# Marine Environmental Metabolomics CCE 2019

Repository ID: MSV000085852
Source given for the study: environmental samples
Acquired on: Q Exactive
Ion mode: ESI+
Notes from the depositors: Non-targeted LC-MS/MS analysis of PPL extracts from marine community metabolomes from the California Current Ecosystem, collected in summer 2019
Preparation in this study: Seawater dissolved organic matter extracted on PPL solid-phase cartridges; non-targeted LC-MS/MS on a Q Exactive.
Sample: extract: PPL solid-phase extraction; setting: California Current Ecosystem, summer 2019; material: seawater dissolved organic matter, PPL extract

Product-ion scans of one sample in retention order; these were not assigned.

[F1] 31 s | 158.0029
# & mass & I \\
1 & 125.0027 & 100 \\
2 & 106.9923 & 88 \\
3 & 97.0081 & 59 \\
4 & 78.9977 & 20 \\

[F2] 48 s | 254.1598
# & mass & I \\
1 & 83.0498 & 100 \\
2 & 237.1113 & 87 \\
3 & 236.0921 & 87 \\
4 & 141.0551 & 82 \\
5 & 236.1661 & 76 \\
6 & 187.0600 & 64 \\
7 & 194.1180 & 62 \\
8 & 191.1067 & 62 \\
9 & 219.1392 & 55 \\
10 & 97.0288 & 54 \\
11 & 99.0445 & 53 \\
12 & 101.0607 & 52 \\
13 & 127.0398 & 50 \\
14 & 104.8847 & 45 \\
15 & 87.0446 & 40 \\
16 & 81.0705 & 40 \\

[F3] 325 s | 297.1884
# & mass & I \\
1 & 297.1886 & 100 \\
2 & 233.1171 & 16 \\
3 & 109.1016 & 14 \\
4 & 279.1235 & 13 \\
5 & 219.1015 & 11 \\
6 & 191.1068 & 10 \\
7 & 205.1224 & 9 \\
8 & 127.0214 & 9 \\
9 & 280.1205 & 9 \\
10 & 95.0861 & 9 \\
11 & 251.1272 & 9 \\
12 & 261.1108 & 9 \\
13 & 215.1071 & 8 \\
14 & 173.0630 & 8 \\
15 & 81.0706 & 8 \\
16 & 173.0960 & 7 \\
17 & 107.0859 & 7 \\
18 & 187.1118 & 7 \\
19 & 177.0913 & 7 \\
20 & 85.0112 & 7 \\
21 & 133.1013 & 7 \\
22 & 119.0858 & 7 \\

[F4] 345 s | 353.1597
# & mass & I \\
1 & 335.1487 & 100 \\
2 & 289.1437 & 95 \\
3 & 317.1386 & 95 \\
4 & 275.1283 & 84 \\
5 & 336.1505 & 82 \\
6 & 353.1548 & 71 \\
7 & 271.1332 & 64 \\
8 & 243.1382 & 62 \\
9 & 229.1220 & 56 \\
10 & 318.1407 & 54 \\
11 & 307.1547 & 51 \\
12 & 187.1118 & 51 \\
13 & 233.0809 & 47 \\
14 & 247.1327 & 44 \\
15 & 215.1068 & 41 \\
16 & 201.1275 & 41 \\
17 & 290.1458 & 40 \\
18 & 257.1175 & 39 \\
19 & 299.1280 & 39 \\
20 & 157.1015 & 38 \\
21 & 119.0858 & 38 \\
22 & 145.1013 & 37 \\

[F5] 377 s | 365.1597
# & mass & I \\
1 & 365.1585 & 100 \\
2 & 329.1752 & 74 \\
3 & 347.1859 & 72 \\
4 & 347.1487 & 71 \\
5 & 301.1435 & 69 \\
6 & 301.1800 & 67 \\
7 & 329.1383 & 58 \\
8 & 319.1537 & 54 \\
9 & 283.1693 & 54 \\
10 & 259.1696 & 47 \\
11 & 171.1166 & 46 \\
12 & 348.1479 & 45 \\
13 & 283.1333 & 44 \\
14 & 241.1224 & 41 \\
15 & 157.1012 & 40 \\
16 & 255.1378 & 39 \\
17 & 241.1586 & 39 \\
18 & 119.0858 & 39 \\
19 & 259.1324 & 38 \\
20 & 199.1120 & 38 \\
21 & 273.1487 & 37 \\
22 & 287.1644 & 37 \\

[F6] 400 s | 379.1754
# & mass & I \\
1 & 379.1737 & 100 \\
2 & 361.1633 & 69 \\
3 & 315.1585 & 58 \\
4 & 362.1648 & 46 \\
5 & 343.1535 & 46 \\
6 & 297.1477 & 34 \\
7 & 333.1694 & 33 \\
8 & 344.1561 & 31 \\
9 & 269.1531 & 31 \\
10 & 273.1481 & 30 \\
11 & 255.1386 & 29 \\
12 & 301.1431 & 28 \\
13 & 119.0858 & 25 \\
14 & 107.0860 & 25 \\
15 & 109.0653 & 25 \\
16 & 171.1170 & 24 \\
17 & 121.1014 & 24 \\
18 & 93.0704 & 23 \\
19 & 319.1534 & 23 \\
20 & 173.0968 & 22 \\
21 & 287.1633 & 22 \\
22 & 185.1324 & 22 \\

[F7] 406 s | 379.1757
# & mass & I \\
1 & 379.1722 & 100 \\
2 & 361.1641 & 88 \\
3 & 315.1597 & 64 \\
4 & 362.1667 & 56 \\
5 & 343.1545 & 52 \\
6 & 333.1703 & 45 \\
7 & 297.1490 & 42 \\
8 & 255.1381 & 41 \\
9 & 344.1555 & 41 \\
10 & 269.1542 & 41 \\
11 & 287.1643 & 36 \\
12 & 119.0859 & 34 \\
13 & 157.1014 & 33 \\
14 & 109.0653 & 33 \\
15 & 171.1172 & 33 \\
16 & 316.1618 & 33 \\
17 & 319.1541 & 32 \\
18 & 123.0807 & 31 \\
19 & 241.1234 & 30 \\
20 & 301.1429 & 30 \\
21 & 161.0963 & 30 \\
22 & 121.1016 & 30 \\

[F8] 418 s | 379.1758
# & mass & I \\
1 & 379.1731 & 100 \\
2 & 361.1645 & 85 \\
3 & 362.1647 & 73 \\
4 & 315.1592 & 67 \\
5 & 343.1541 & 61 \\
6 & 344.1571 & 53 \\
7 & 333.1698 & 45 \\
8 & 297.1491 & 44 \\
9 & 361.2022 & 44 \\
10 & 157.1010 & 40 \\
11 & 119.0858 & 40 \\
12 & 255.1389 & 39 \\
13 & 159.1172 & 39 \\
14 & 273.1491 & 37 \\
15 & 95.0496 & 36 \\
16 & 161.0964 & 35 \\
17 & 133.1015 & 35 \\
18 & 269.1531 & 34 \\
19 & 301.1444 & 34 \\
20 & 145.1013 & 34 \\
21 & 227.1431 & 33 \\
22 & 343.1925 & 33 \\

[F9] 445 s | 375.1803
# & mass & I \\
1 & 375.1788 & 100 \\
2 & 357.1695 & 30 \\
3 & 311.1644 & 23 \\
4 & 329.1755 & 19 \\
5 & 357.2077 & 18 \\
6 & 119.0858 & 17 \\
7 & 93.0704 & 16 \\
8 & 283.1696 & 16 \\
9 & 145.1014 & 16 \\
10 & 157.1015 & 15 \\
11 & 105.0702 & 14 \\
12 & 339.1596 & 14 \\
13 & 133.1015 & 14 \\
14 & 95.0862 & 13 \\
15 & 107.0860 & 13 \\
16 & 147.0807 & 13 \\
17 & 135.0806 & 13 \\
18 & 269.1543 & 13 \\
19 & 177.0909 & 12 \\
20 & 131.0859 & 12 \\
21 & 161.0964 & 12 \\
22 & 199.1123 & 12 \\

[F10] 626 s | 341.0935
# & mass & I \\
1 & 341.0940 & 100 \\
2 & 296.2952 & 17 \\
3 & 95.0861 & 15 \\
4 & 247.0521 & 13 \\
5 & 323.2000 & 12 \\
6 & 109.1015 & 12 \\
7 & 121.1013 & 11 \\
8 & 107.0860 & 11 \\
9 & 91.0548 & 10 \\
10 & 152.0623 & 10 \\
11 & 93.0705 & 9 \\
12 & 81.0705 & 9 \\
13 & 145.1015 & 9 \\
14 & 133.1015 & 9 \\
15 & 123.1170 & 9 \\
16 & 119.0859 & 8 \\
17 & 105.0702 & 8 \\
18 & 123.0807 & 8 \\
19 & 109.0651 & 7 \\
20 & 167.0854 & 6 \\
21 & 313.3217 & 6 \\
22 & 159.1172 & 6 \\

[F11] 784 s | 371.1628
# & mass & I \\
1 & 124.0872 & 100 \\
2 & 294.0529 & 73 \\
3 & 371.1615 & 47 \\
4 & 125.0910 & 30 \\
5 & 185.0420 & 24 \\
6 & 90.9771 & 18 \\
7 & 262.0813 & 8 \\
8 & 268.2641 & 7 \\
9 & 319.8756 & 6 \\
10 & 184.0340 & 5 \\
11 & 342.8000 & 5 \\
12 & 125.0826 & 5 \\
13 & 217.0144 & 4 \\
